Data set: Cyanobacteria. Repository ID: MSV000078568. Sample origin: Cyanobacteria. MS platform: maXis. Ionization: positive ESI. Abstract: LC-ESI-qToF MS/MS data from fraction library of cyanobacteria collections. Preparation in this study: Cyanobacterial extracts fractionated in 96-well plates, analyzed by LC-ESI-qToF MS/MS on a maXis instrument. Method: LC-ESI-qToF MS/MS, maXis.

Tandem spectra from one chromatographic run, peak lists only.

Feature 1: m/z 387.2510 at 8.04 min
strong (>30%): 258.159 299.161 387.251
medium (5-30%): 132.055 179.070 179.103 181.084 190.088 195.034 204.164 217.119 218.124 221.114 232.111 245.136 255.133 259.163 261.144 262.156 275.157 298.151 300.165 301.169 361.032 369.238 370.253 385.181 385.233

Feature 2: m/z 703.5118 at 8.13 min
strong (>30%): 235.130 363.251
medium (5-30%): 175.109 226.953 234.157 236.134 250.148 263.162 275.163 276.162 345.240 346.243 362.924 364.256 364.293 430.909
weak (<5%): 135.079 164.142 194.127 223.130 238.133 246.151 291.153 361.234 362.237 365.253 498.891 701.500

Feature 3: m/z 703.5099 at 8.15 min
strong (>30%): 235.130 363.250 364.253
medium (5-30%): 128.952 149.104 158.963 221.113 223.126 226.948 234.161 236.135 236.159 237.139 261.126 275.160 288.924 307.218 329.177 331.181 345.234 346.250 361.238 362.236 362.683 430.911 441.871 701.395 701.498

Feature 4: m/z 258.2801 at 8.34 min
strong (>30%): 258.277
medium (5-30%): 91.869 97.097 109.098 127.145 133.105 142.014 147.113 149.078 163.050 165.128 174.892 178.994 181.042 181.087 187.984 189.162 198.043 201.935 214.913 229.068 238.126 240.034 240.265 246.141 256.262 256.301

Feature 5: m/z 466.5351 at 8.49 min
strong (>30%): 466.531
medium (5-30%): 98.061 119.081 120.041 158.959 175.957 207.092 237.071 237.917 243.904 244.816 262.924 295.119 307.235 329.852 330.963 332.944 353.267 354.272 376.886 389.269 425.064 431.266 443.273 464.027 464.215 464.314 464.443

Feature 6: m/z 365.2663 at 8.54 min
strong (>30%): 149.091 226.953 263.161 365.265
medium (5-30%): 109.098 110.031 135.062 150.098 158.964 165.133 193.119 195.124 209.117 209.166 221.148 222.160 223.158 234.161 235.131 237.151 264.163 277.172 286.313 346.127 347.087 347.252 362.257 363.249

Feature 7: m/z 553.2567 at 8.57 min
strong (>30%): 553.256
medium (5-30%): 119.086 209.085 235.166 237.145 357.163 365.262 393.333 394.265 395.253 403.271 415.233 419.178 437.401 510.330 520.823 525.248 544.804 550.598 551.219 551.362

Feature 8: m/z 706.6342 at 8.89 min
strong (>30%): 706.631
medium (5-30%): 97.105 226.951 227.959 278.132 294.931 301.170 301.900 311.131 313.272 362.927 365.276 376.315 383.211 417.296 430.914 458.829 463.320 498.938 499.169 499.906 611.784 618.808 654.811 659.781 667.020 672.418 698.692

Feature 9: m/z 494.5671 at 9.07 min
strong (>30%): 494.566
medium (5-30%): 220.936 226.958 242.284 288.920 300.049 315.202 349.096 356.915 387.250 415.082 453.790 479.359 492.556

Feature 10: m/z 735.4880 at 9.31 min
strong (>30%): 381.298
medium (5-30%): 179.071 226.952 238.954 243.939 262.918 291.112 301.209 319.226 327.234 362.919 368.216 380.213 381.370 382.302 430.925 466.247 494.542 537.323 689.417 735.492

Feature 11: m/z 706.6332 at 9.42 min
strong (>30%): 226.950 706.637
medium (5-30%): 158.964 222.171 243.945 264.900 288.921 313.177 333.310 348.186 362.929 363.146 363.935 364.931 388.253 427.316 430.913 431.909 437.876 472.906 496.341 528.853 554.856 566.896 567.914 630.593 630.718 658.167

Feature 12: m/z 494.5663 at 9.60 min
strong (>30%): 494.567
medium (5-30%): 226.950 381.300
weak (<5%): 158.964 159.115 175.127 218.920 229.086 236.049 263.115 277.111 287.261 288.923 290.912 294.935 313.213 317.897 362.931 379.856 382.294 410.768 440.241 451.872 453.782 458.254 491.325 491.435 492.550
